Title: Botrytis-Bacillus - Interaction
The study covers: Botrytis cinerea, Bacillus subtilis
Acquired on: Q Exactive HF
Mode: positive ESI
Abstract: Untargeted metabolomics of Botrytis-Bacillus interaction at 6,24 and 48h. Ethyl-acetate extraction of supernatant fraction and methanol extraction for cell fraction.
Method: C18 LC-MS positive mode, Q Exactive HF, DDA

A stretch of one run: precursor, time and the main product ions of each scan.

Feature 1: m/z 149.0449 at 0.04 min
HIGH [over 40%]: 91.0579 93.0375 149.0450 | MID [10 to 40%]: 73.0474 75.0266 115.9700 116.9664 121.0284 | LOW [up to 10%]: 95.0199

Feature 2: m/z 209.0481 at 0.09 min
HIGH [over 40%]: 203.9385 | MID [10 to 40%]: 142.9660 143.9650 185.9278

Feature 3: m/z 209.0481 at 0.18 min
HIGH [over 40%]: 203.9389 | MID [10 to 40%]: 92.9171 143.9643 185.9284 209.0480

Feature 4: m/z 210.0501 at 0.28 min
HIGH [over 40%]: 210.0501 | MID [10 to 40%]: 117.9877 146.0188 | LOW [up to 10%]: 62.9823 77.9694 80.0476 118.9955 121.0649

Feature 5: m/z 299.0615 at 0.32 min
HIGH [over 40%]: 299.0622 | MID [10 to 40%]: 283.0284 285.0279 | LOW [up to 10%]: 70.0657 74.0920 80.9484 86.0965 136.0596 268.9997

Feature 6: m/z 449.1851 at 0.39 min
HIGH [over 40%]: 181.0971 | MID [10 to 40%]: 188.0706 235.1185 245.0955 | LOW [up to 10%]: 70.0658 110.0716 146.0605 166.0607 205.0971 324.1551 405.2121 431.1899

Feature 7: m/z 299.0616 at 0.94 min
HIGH [over 40%]: 299.0612 | MID [10 to 40%]: 218.1145 283.0289 285.0266 | LOW [up to 10%]: 70.0659 91.0578 218.0885 223.0376 268.9962

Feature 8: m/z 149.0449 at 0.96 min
HIGH [over 40%]: 73.0475 91.0579 93.0374 121.0284 149.0449 | MID [10 to 40%]: 65.0393 75.0267 115.9702 121.0393 138.9857 | LOW [up to 10%]: 61.9204

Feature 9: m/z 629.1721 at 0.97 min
HIGH [over 40%]: 359.0714 | MID [10 to 40%]: 341.0610 369.0567 601.1764 | LOW [up to 10%]: 57.9466 124.9549 204.9981

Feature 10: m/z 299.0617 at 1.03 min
HIGH [over 40%]: 299.0619 | MID [10 to 40%]: 218.1016 283.0296 | LOW [up to 10%]: 91.0580 266.9981 281.0518 285.0298

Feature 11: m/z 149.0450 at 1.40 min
HIGH [over 40%]: 73.0473 91.0579 93.0373 121.0285 149.0444 | MID [10 to 40%]: 75.0266 78.1110 115.9704 116.9663 121.0387

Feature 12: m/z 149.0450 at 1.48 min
HIGH [over 40%]: 73.0473 91.0580 93.0374 121.0289 149.0446 | MID [10 to 40%]: 65.0392 75.0268 115.9701 116.9666 121.0382 138.9856 | LOW [up to 10%]: 56.9652

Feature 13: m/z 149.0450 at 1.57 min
HIGH [over 40%]: 73.0475 91.0579 93.0369 149.0445 | MID [10 to 40%]: 65.0392 75.0268 115.9702 121.0286 131.0685 133.0150

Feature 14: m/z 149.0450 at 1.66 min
HIGH [over 40%]: 73.0475 91.0579 93.0374 121.0287 149.0444 | MID [10 to 40%]: 75.0266 115.9700 116.9666 131.0687 138.9863 | LOW [up to 10%]: 125.1472

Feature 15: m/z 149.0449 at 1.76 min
HIGH [over 40%]: 73.0473 91.0581 93.0373 121.0286 149.0444 | MID [10 to 40%]: 75.0266 111.0459 115.9703 131.0691

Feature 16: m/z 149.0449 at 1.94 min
HIGH [over 40%]: 73.0473 91.0578 93.0374 149.0444 | MID [10 to 40%]: 75.0267 94.0010 115.9703 116.9660 121.0286 121.0395 121.0846 138.9861 | LOW [up to 10%]: 72.0685 85.9056

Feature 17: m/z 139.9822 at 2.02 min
HIGH [over 40%]: 116.9663 139.9821 | MID [10 to 40%]: 80.9456 | LOW [up to 10%]: 74.0968 98.9560

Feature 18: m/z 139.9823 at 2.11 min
HIGH [over 40%]: 116.9662 139.9822 | MID [10 to 40%]: 80.9455 | LOW [up to 10%]: 74.0970 95.0494 98.9561

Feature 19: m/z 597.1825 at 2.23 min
HIGH [over 40%]: 343.0765 | MID [10 to 40%]: 353.0627 569.1866 | LOW [up to 10%]: 57.0033 65.9236 143.0638 176.1819 370.1700 371.0700 499.6693

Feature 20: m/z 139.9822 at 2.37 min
HIGH [over 40%]: 116.9661 139.9822 | MID [10 to 40%]: 80.9457 | LOW [up to 10%]: 55.0548 74.0967 98.9562 118.1407

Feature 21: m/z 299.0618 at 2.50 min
HIGH [over 40%]: 299.0616 | MID [10 to 40%]: 221.9031 283.0304 285.0270 | LOW [up to 10%]: 70.0658 72.0811 120.0802 121.0649 226.0181 268.9968

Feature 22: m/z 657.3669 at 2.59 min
HIGH [over 40%]: 657.3667 | MID [10 to 40%]: 70.0656 | LOW [up to 10%]: 69.9100 101.8527 193.2000 237.8521 266.7619 275.0834 342.3777

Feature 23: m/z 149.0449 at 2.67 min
HIGH [over 40%]: 73.0474 91.0582 93.0374 121.0286 149.0446 | MID [10 to 40%]: 75.0267 84.9746 93.0704 115.9704 121.0376 121.0636

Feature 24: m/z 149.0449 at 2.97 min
HIGH [over 40%]: 73.0472 91.0579 93.0371 121.0285 149.0447 | MID [10 to 40%]: 54.9050 65.0391 75.0267 98.9099 119.0005 120.9115 121.0381 138.9861

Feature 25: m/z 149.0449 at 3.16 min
HIGH [over 40%]: 73.0472 91.0578 93.0374 121.0286 149.0450 | MID [10 to 40%]: 56.9281 65.0391 75.0268 115.9700 134.0254

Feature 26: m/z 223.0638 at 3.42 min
HIGH [over 40%]: 218.7906 | MID [10 to 40%]: 71.9461 73.0473 80.8852 91.0575 93.0540 207.0313 209.0119 223.0628

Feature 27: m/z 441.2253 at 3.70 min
HIGH [over 40%]: 441.2246 | MID [10 to 40%]: 70.0657 220.1675 | LOW [up to 10%]: 199.8201 423.2121

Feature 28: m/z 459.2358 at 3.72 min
HIGH [over 40%]: 459.2349 | MID [10 to 40%]: 70.0659 | LOW [up to 10%]: 86.0969 167.1530 235.1728 293.0998 320.3698 441.2178

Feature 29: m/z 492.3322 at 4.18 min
HIGH [over 40%]: 74.0970 | MID [10 to 40%]: 57.0705 | LOW [up to 10%]: 70.0652 303.3105

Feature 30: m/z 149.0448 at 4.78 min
HIGH [over 40%]: 91.0578 121.0285 149.0452 | MID [10 to 40%]: 65.0394 73.0475 75.0270 79.8745 93.0370 93.0705 102.1001 128.0771

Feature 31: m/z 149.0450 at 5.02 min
HIGH [over 40%]: 73.0473 91.0581 93.0374 121.0285 149.0452 | MID [10 to 40%]: 65.0392 75.0266 76.9670

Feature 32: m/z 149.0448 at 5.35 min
HIGH [over 40%]: 73.0473 91.0580 93.0370 121.0291 149.0444 | MID [10 to 40%]: 65.0392 75.0270 121.0383

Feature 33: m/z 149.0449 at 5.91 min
HIGH [over 40%]: 91.0579 121.0290 | MID [10 to 40%]: 65.0391 73.0472 75.0265 93.0374 121.0388 149.0447

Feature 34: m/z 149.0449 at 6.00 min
HIGH [over 40%]: 91.0577 121.0290 149.0444 | MID [10 to 40%]: 65.0391 73.0473 75.0267 93.0371 121.0377

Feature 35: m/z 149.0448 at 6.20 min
HIGH [over 40%]: 91.0574 107.0856 121.0286 149.0449 | MID [10 to 40%]: 73.0472

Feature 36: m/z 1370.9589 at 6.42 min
HIGH [over 40%]: 439.2030 495.2654 551.3281 607.3906 | MID [10 to 40%]: 327.0771 383.1407 663.4534 | LOW [up to 10%]: 219.0752 219.1024 383.1926 551.4252

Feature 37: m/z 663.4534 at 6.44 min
HIGH [over 40%]: 327.0779 383.1405 439.2031 495.2657 | MID [10 to 40%]: 57.0706 551.3282 | LOW [up to 10%]: 55.0281 147.1170 251.0468 607.3907

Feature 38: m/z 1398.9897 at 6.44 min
HIGH [over 40%]: 439.2034 495.2663 551.3276 | MID [10 to 40%]: 303.3133 383.1394 607.3900 663.4580 | LOW [up to 10%]: 135.0541 162.1451 216.0161 327.0775 724.3991 1037.3712 1314.2593

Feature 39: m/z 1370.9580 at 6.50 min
HIGH [over 40%]: 439.2033 495.2659 551.3281 607.3903 | MID [10 to 40%]: 383.1406 663.4536 | LOW [up to 10%]: 303.3390 327.0772

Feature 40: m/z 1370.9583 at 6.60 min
HIGH [over 40%]: 439.2028 495.2654 551.3281 607.3923 663.4531 | MID [10 to 40%]: 327.0780 383.1409 | LOW [up to 10%]: 100.0335 1051.6526

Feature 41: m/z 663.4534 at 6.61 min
HIGH [over 40%]: 383.1405 439.2031 495.2657 551.3280 | MID [10 to 40%]: 57.0706 327.0779 | LOW [up to 10%]: 55.0280 218.1407 218.1636 218.1861 251.0466 307.1098 607.3888

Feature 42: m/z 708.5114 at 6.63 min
HIGH [over 40%]: 439.2032 495.2656 551.3285 | MID [10 to 40%]: 57.0705 327.0779 383.1409 607.3911 | LOW [up to 10%]: 55.0280 55.0310 251.0458 551.4265 663.4497

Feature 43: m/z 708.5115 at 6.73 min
HIGH [over 40%]: 383.1389 439.2032 495.2656 551.3287 | MID [10 to 40%]: 57.0705 327.0786 607.3909 | LOW [up to 10%]: 55.0283 129.1639 154.1747 551.4165 663.4462

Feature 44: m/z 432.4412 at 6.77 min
HIGH [over 40%]: 74.0970 | MID [10 to 40%]: 57.0704 219.5513 | LOW [up to 10%]: 54.7956 69.6071 79.6985 120.6323

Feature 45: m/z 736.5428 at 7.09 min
HIGH [over 40%]: 74.0970 551.3287 | MID [10 to 40%]: 57.0706 495.2660 607.3900 663.4534 | LOW [up to 10%]: 289.0987 345.1619 383.1385 439.2021

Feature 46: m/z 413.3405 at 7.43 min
HIGH [over 40%]: 74.0970 | MID [10 to 40%]: 218.7521 218.7788 | LOW [up to 10%]: 57.0708 303.3102 346.2812

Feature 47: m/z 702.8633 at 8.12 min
HIGH [over 40%]: 90.9770 158.9641 226.9513 | LOW [up to 10%]: 53.9149 85.9445 113.9115 255.8932 337.6857 362.9228 439.9962 467.1279

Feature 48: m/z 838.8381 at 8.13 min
HIGH [over 40%]: 90.9771 158.9641 226.9513 | MID [10 to 40%]: 362.9265 | LOW [up to 10%]: 117.9507 119.0460 127.9457 171.7920 199.1599 225.9813 294.9383 314.2903 353.2635 430.9127 557.4295

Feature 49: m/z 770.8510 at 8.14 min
HIGH [over 40%]: 90.9771 158.9641 226.9515 | MID [10 to 40%]: 362.9257 | LOW [up to 10%]: 294.9391 430.9145

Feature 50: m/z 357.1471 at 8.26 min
HIGH [over 40%]: 357.1465 | MID [10 to 40%]: 219.5401 219.5719 | LOW [up to 10%]: 54.9021 57.4353 85.5358 117.4425

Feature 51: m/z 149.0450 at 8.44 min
HIGH [over 40%]: 73.0474 91.0580 93.0366 121.0286 149.0449 | MID [10 to 40%]: 65.0390 72.9377 75.0268 93.0425 99.1010 115.9706 121.0391 131.9741

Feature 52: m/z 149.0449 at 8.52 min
HIGH [over 40%]: 73.0472 91.0580 93.0366 121.0285 | MID [10 to 40%]: 63.0116 65.0391 72.9376 75.0266 107.9061 113.9636 115.9702 116.9660 121.0375 121.9714 134.9736 149.0448

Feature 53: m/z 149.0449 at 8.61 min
HIGH [over 40%]: 91.0579 93.0369 121.0284 149.0453 | MID [10 to 40%]: 56.9232 65.0392 72.9377 73.0475 75.0265 107.9061 113.9642 115.9700 116.9666 121.0386 134.8587 138.9862 143.9269 143.9787

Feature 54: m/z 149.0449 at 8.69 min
HIGH [over 40%]: 73.0474 91.0579 93.0369 121.0289 149.0449 | MID [10 to 40%]: 72.9377 75.0266 102.0838 107.9062 115.9702 121.0385 138.9846 143.9264

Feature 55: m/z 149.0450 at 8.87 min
HIGH [over 40%]: 73.0472 91.0580 93.0373 121.0285 149.0449 | MID [10 to 40%]: 65.0393 75.0269 107.9059 115.9700 116.9669 138.9871 143.9279

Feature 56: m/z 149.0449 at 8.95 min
HIGH [over 40%]: 91.0579 149.0448 | MID [10 to 40%]: 65.0392 73.0474 75.0267 93.0371 115.9702 121.0285 138.9858 | LOW [up to 10%]: 143.9271

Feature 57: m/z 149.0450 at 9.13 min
HIGH [over 40%]: 91.0580 121.0289 149.0446 | MID [10 to 40%]: 73.0474 75.0268 93.0369 107.9068 115.9702 116.9659 121.0380 125.9169 143.9266 | LOW [up to 10%]: 75.8827

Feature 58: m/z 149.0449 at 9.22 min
HIGH [over 40%]: 73.0475 91.0579 93.0374 149.0442 | MID [10 to 40%]: 65.0392 75.0267 107.8691 107.9062 115.9701 116.9658 121.0285

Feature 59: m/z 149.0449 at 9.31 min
HIGH [over 40%]: 91.0578 149.0450 | MID [10 to 40%]: 65.0393 73.0472 75.0268 93.0369 107.9064 115.9705 116.9664 121.0286 121.0390 133.0142 | LOW [up to 10%]: 56.0118

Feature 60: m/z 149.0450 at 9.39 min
HIGH [over 40%]: 73.0475 91.0579 93.0373 149.0447 | MID [10 to 40%]: 65.0392 75.0265 115.9703 116.9665 121.0286 138.9862 | LOW [up to 10%]: 75.1024 107.9065

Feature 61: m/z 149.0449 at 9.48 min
HIGH [over 40%]: 73.0474 91.0580 93.0372 149.0445 | MID [10 to 40%]: 75.0267 115.9700 116.9661 121.0284 121.0387

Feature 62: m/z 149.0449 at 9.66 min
HIGH [over 40%]: 91.0579 93.0373 149.0443 | MID [10 to 40%]: 73.0472 75.0268 115.9699 121.0286 | LOW [up to 10%]: 93.9777

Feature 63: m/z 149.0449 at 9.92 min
HIGH [over 40%]: 73.0476 91.0580 93.0372 149.0445 | MID [10 to 40%]: 65.0393 75.0267 115.9703 121.0290 | LOW [up to 10%]: 73.0512

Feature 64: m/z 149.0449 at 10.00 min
HIGH [over 40%]: 73.0474 91.0579 93.0374 149.0445 | MID [10 to 40%]: 75.0268 115.9700 121.0283 121.0654 | LOW [up to 10%]: 121.0387 141.9958
